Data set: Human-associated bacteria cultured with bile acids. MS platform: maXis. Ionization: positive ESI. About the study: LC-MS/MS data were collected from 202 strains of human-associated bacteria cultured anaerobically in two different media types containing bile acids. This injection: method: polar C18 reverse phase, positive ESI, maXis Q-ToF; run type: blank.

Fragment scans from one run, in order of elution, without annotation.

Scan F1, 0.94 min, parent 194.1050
m/z (Th) = 79.0346, 90.8726, 105.0507, 107.0312, 108.0332, 109.0569, 113.9212, 117.9211, 118.9492, 126.9482, 130.8703, 132.8877, 135.0269, 141.9569, 149.0917, 163.9034, 167.9052, 170.9067, 172.0142, 178.8986, 186.9424, 188.9335
int = 122, 77, 67, 309, 55, 73, 68, 45, 57, 57, 37, 48, 999, 73, 63, 55, 70, 82, 55, 42, 50, 38

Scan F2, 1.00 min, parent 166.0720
m/z (Th) = 78.9214, 79.9700, 80.9217, 81.9153, 84.9403, 93.0530, 96.0599, 98.9385, 102.9518, 103.0366, 104.0389, 108.0516, 116.9497, 120.0638, 121.0622, 121.9764, 122.0653, 134.9946, 138.9741, 140.9729, 146.8898, 164.0172
int = 51, 64, 43, 52, 999, 89, 46, 46, 154, 338, 56, 107, 60, 621, 52, 50, 52, 61, 52, 61, 48, 42

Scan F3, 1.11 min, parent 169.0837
m/z (Th) = 80.9276, 83.0513, 84.9396, 95.0421, 96.0583, 98.9370, 104.9739, 106.9450, 120.0727, 120.9369, 123.0624, 125.0759, 125.9409, 126.9461, 129.0258, 137.0864, 147.9207
int = 131, 70, 999, 154, 168, 88, 78, 74, 94, 49, 65, 63, 82, 65, 78, 72, 113

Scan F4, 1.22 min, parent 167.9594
m/z (Th) = 77.0164, 80.9229, 84.9408, 85.9424, 96.9741, 98.0421, 103.0344, 109.0458, 120.0649, 127.0649, 132.9387, 134.9122, 141.0812
int = 84, 73, 999, 100, 85, 104, 169, 49, 154, 73, 60, 111, 74

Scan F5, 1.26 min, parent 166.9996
m/z (Th) = 77.0160, 78.9293, 80.9242, 84.9399, 102.9528, 103.0355, 111.0374, 118.9954, 120.0624, 121.0095, 122.0428, 123.9998, 125.9754, 129.9924, 133.9625, 138.9165, 139.1049, 149.0561, 152.9348, 156.9429, 159.9679, 163.0082
int = 63, 38, 37, 999, 190, 97, 35, 34, 118, 34, 32, 39, 72, 33, 52, 28, 70, 46, 32, 31, 46, 33

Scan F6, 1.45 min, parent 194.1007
m/z (Th) = 86.9714, 95.0299, 98.9862, 105.0523, 107.0325, 108.8713, 115.9238, 123.0265, 126.9494, 133.0494, 134.9235, 135.0281, 136.0310, 136.9449, 137.0280, 148.0986, 152.0017, 154.0575, 168.9175
int = 87, 79, 70, 79, 689, 81, 79, 83, 101, 72, 99, 999, 72, 108, 43, 66, 64, 93, 50

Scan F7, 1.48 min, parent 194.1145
m/z (Th) = 98.0392, 107.0307, 112.9029, 120.0625, 135.0298, 135.0985, 138.9498, 149.9993, 151.9335, 168.9267, 174.9556
int = 96, 999, 108, 110, 305, 91, 108, 118, 96, 67, 94

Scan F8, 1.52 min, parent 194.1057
m/z (Th) = 80.9742, 100.0098, 107.0313, 107.1029, 132.8920, 134.8962, 134.9275, 135.0277, 135.1259, 136.0315, 139.0689, 144.9923, 149.0889, 151.9278, 152.9381, 169.1168, 170.9489, 174.9724, 180.8983, 186.9207, 189.0252
int = 102, 82, 575, 40, 102, 56, 78, 999, 56, 78, 76, 106, 78, 68, 66, 60, 58, 62, 92, 62, 50

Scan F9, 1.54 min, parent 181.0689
m/z (Th) = 76.9062, 84.9411, 97.9508, 108.9425, 111.9527, 112.9418, 113.9484, 115.9452, 116.9297, 118.9240, 125.9481, 127.9310, 128.9320, 131.9556, 135.9234, 136.9353, 140.9434, 152.9341, 156.9576, 159.9525, 161.0544, 176.9657
int = 79, 155, 999, 83, 102, 119, 327, 100, 83, 172, 100, 79, 76, 79, 81, 136, 72, 83, 86, 248, 72, 157

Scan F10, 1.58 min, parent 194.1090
m/z (Th) = 84.9388, 90.0253, 90.9298, 97.0462, 107.0291, 132.8832, 132.9802, 135.0280, 136.0312, 150.9094, 152.9416, 166.0815, 178.9094
int = 47, 63, 53, 74, 274, 67, 92, 999, 80, 82, 121, 61, 63

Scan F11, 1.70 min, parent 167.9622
m/z (Th) = 84.9406, 86.9443, 87.9191, 98.0455, 102.9529, 117.0383, 120.0651, 120.9664, 121.0031, 122.0671, 123.9950, 124.0734, 142.0017
int = 999, 64, 73, 59, 53, 50, 117, 148, 42, 74, 62, 51, 56

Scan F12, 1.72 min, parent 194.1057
m/z (Th) = 82.9131, 103.0350, 107.0325, 108.0348, 109.9912, 123.0389, 135.0277, 135.9243, 136.0344, 142.0035, 150.9184, 162.8876, 163.8968, 166.0778, 170.9080, 172.9443, 183.9884, 187.0054, 194.1041
int = 61, 57, 306, 197, 72, 76, 999, 76, 147, 57, 74, 77, 100, 59, 66, 48, 88, 55, 138

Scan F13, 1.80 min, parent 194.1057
m/z (Th) = 82.9161, 84.9406, 100.9137, 107.0308, 115.0344, 119.9761, 123.0127, 135.0284, 136.0332, 140.8931, 150.0577, 150.9184, 150.9904, 170.9587, 186.9267, 194.1042
int = 90, 92, 98, 508, 90, 128, 134, 999, 136, 92, 205, 54, 100, 136, 92, 64

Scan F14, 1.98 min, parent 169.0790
m/z (Th) = 84.9403, 86.0606, 88.9605, 108.0624, 110.9921, 113.0132, 124.9548, 125.9225, 133.9594, 133.9929, 143.8686
int = 999, 74, 71, 48, 58, 67, 73, 81, 106, 51, 57

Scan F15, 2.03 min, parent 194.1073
m/z (Th) = 98.0426, 105.0523, 107.0296, 113.0448, 118.9040, 121.0553, 131.9330, 135.0280, 136.9194, 141.9415, 141.9610, 149.0929, 151.0118, 154.0597, 168.9183, 180.0874, 186.9091, 186.9440, 194.1036
int = 35, 65, 142, 82, 62, 47, 47, 999, 57, 83, 58, 48, 52, 117, 58, 43, 73, 37, 102

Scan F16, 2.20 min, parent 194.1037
m/z (Th) = 83.9176, 98.0431, 105.0494, 107.0316, 107.0564, 135.0281, 136.0329, 146.0827, 150.0742, 153.9347, 168.9111, 172.9368, 178.0431, 178.8921, 178.9182, 181.0576, 183.8990, 194.1006
int = 83, 77, 50, 701, 88, 999, 113, 68, 90, 68, 133, 74, 97, 65, 72, 104, 72, 88

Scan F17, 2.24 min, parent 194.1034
m/z (Th) = 84.9396, 101.9944, 105.9355, 107.0323, 107.9359, 109.1170, 124.0377, 131.9444, 131.9906, 135.0291, 136.0338, 136.9334, 150.9466, 160.8948, 162.8837, 168.9075, 169.1192, 172.9318, 177.8847, 178.9109, 194.1030
int = 33, 47, 39, 679, 49, 31, 79, 41, 50, 999, 227, 42, 39, 46, 35, 52, 59, 48, 43, 43, 31

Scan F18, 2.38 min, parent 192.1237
m/z (Th) = 79.0363, 82.9140, 89.9180, 96.9765, 98.0437, 102.9506, 103.0449, 105.0572, 107.0327, 113.9477, 115.9855, 118.9281, 118.9436, 123.0038, 134.9342, 135.0278, 136.0321, 168.9097, 168.9698, 170.9057, 181.9671, 186.9694
int = 73, 71, 53, 52, 71, 73, 96, 140, 462, 122, 50, 62, 55, 56, 64, 999, 65, 58, 53, 132, 49, 71

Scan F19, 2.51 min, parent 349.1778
m/z (Th) = 84.9420, 98.9562, 110.0528, 117.9422, 120.0669, 148.1403, 159.0755, 166.0018, 167.1078, 182.9401, 186.9091, 192.8931, 199.9936, 212.9524, 213.0260, 220.1592, 236.9701, 240.9064, 249.8589, 263.0773, 273.8810, 349.1755
int = 78, 69, 201, 89, 82, 77, 73, 69, 66, 102, 82, 71, 85, 73, 102, 98, 71, 82, 103, 82, 87, 999

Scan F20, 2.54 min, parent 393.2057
m/z (Th) = 86.0814, 128.9475, 155.0677, 160.9975, 184.9146, 188.9030, 203.9051, 212.8407, 234.8945, 242.0682, 244.9588, 248.9405, 250.9773, 259.9212, 264.9504, 291.0728, 297.0217, 347.1422, 365.0633, 385.8142, 386.8934, 393.2001
int = 105, 63, 74, 80, 72, 67, 59, 120, 101, 84, 59, 67, 76, 76, 109, 80, 69, 88, 107, 90, 105, 999

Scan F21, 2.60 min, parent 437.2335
m/z (Th) = 110.0537, 115.9476, 119.0272, 129.0863, 164.9353, 173.0555, 187.0606, 188.9065, 202.1076, 245.8554, 250.9334, 250.9897, 298.8955, 312.9333, 327.9065, 328.8964, 338.8947, 350.9983, 357.9949, 396.8793, 437.2290
int = 87, 63, 65, 87, 92, 87, 47, 74, 53, 105, 62, 91, 80, 53, 65, 87, 62, 60, 54, 63, 999

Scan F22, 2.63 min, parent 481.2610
m/z (Th) = 125.0530, 194.9284, 235.1060, 252.1678, 266.0778, 273.0436, 285.9884, 292.8687, 292.8895, 302.8682, 303.1085, 309.1457, 320.9567, 376.8002, 376.8828, 377.9607, 383.9787, 394.8538, 416.9368, 420.1231, 420.7712, 481.2579
int = 96, 82, 110, 140, 91, 93, 118, 195, 154, 85, 96, 104, 88, 115, 102, 137, 123, 85, 88, 107, 145, 999

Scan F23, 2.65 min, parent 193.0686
m/z (Th) = 84.9394, 98.0387, 98.9594, 107.0313, 107.9356, 118.9039, 118.9271, 134.9254, 134.9802, 135.0288, 136.0301, 149.9247, 151.1149, 151.8988, 156.8739, 168.9092, 169.0063, 169.9953
int = 211, 69, 97, 363, 64, 65, 62, 77, 71, 999, 62, 65, 109, 92, 37, 77, 86, 65

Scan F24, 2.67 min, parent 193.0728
m/z (Th) = 79.0333, 92.9512, 107.0306, 125.0878, 126.0129, 135.0277, 136.0296, 136.0591, 136.1102, 148.0582, 149.9997, 150.0766, 159.9054, 167.9778, 168.9110, 178.9243, 183.8988
int = 90, 44, 534, 70, 103, 999, 88, 66, 50, 77, 70, 88, 61, 101, 105, 86, 79

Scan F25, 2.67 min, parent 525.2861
m/z (Th) = 92.0377, 110.0554, 119.0333, 123.0986, 164.9064, 165.0864, 166.0824, 175.0196, 201.0448, 262.9870, 265.9321, 308.8297, 321.0551, 344.9218, 359.0265, 363.2776, 382.1622, 388.8018, 388.8864, 424.1247, 446.2508, 525.2917
int = 91, 135, 112, 112, 99, 88, 99, 132, 93, 126, 93, 140, 102, 129, 132, 165, 88, 74, 140, 71, 102, 999

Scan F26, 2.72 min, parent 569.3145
m/z (Th) = 102.0968, 107.0399, 110.0528, 156.0593, 211.1363, 224.9289, 240.8976, 250.9329, 264.1317, 302.9614, 333.8643, 361.8243, 363.1584, 404.2240, 426.4039, 451.0139, 459.0205, 471.1910, 489.0638, 493.9393, 531.8043, 569.3158
int = 71, 71, 71, 64, 56, 160, 62, 103, 117, 55, 100, 107, 68, 103, 100, 73, 60, 73, 60, 71, 66, 999

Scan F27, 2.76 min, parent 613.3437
m/z (Th) = 84.0639, 109.9819, 138.9059, 186.1052, 223.0950, 243.0864, 297.0752, 332.9234, 336.9601, 349.9953, 351.9428, 354.2190, 365.2178, 373.1667, 436.0029, 480.6871, 510.9240, 512.2848, 519.8881, 561.9554, 588.3134, 613.3441
int = 235, 118, 146, 118, 118, 105, 110, 202, 125, 128, 97, 123, 140, 95, 110, 100, 138, 166, 123, 102, 125, 999

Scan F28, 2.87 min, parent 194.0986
m/z (Th) = 84.9369, 91.0372, 97.9475, 98.0259, 105.0517, 107.0310, 120.0651, 124.0991, 133.9427, 135.0297, 136.0325, 141.0087, 145.0459, 149.0496, 150.9925, 156.8764, 169.1158, 174.8863, 186.9256, 194.0974
int = 73, 51, 52, 49, 35, 439, 51, 128, 53, 999, 58, 38, 32, 52, 51, 41, 41, 58, 58, 67

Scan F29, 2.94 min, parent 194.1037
m/z (Th) = 77.0176, 84.9382, 90.8861, 98.9557, 103.0345, 105.0281, 107.0293, 108.0334, 110.9205, 118.9472, 120.9385, 126.0239, 133.9486, 134.9910, 135.0283, 136.9922, 137.0540, 194.1051
int = 85, 100, 100, 77, 77, 77, 309, 161, 60, 79, 67, 52, 81, 52, 999, 127, 77, 71

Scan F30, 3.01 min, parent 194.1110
m/z (Th) = 77.0166, 100.9186, 100.9716, 105.0500, 107.0310, 109.9406, 134.9395, 135.0281, 136.0286, 136.9133, 137.1771, 153.0999, 156.8752, 194.1072
int = 114, 167, 72, 81, 999, 88, 83, 938, 237, 103, 81, 77, 90, 160
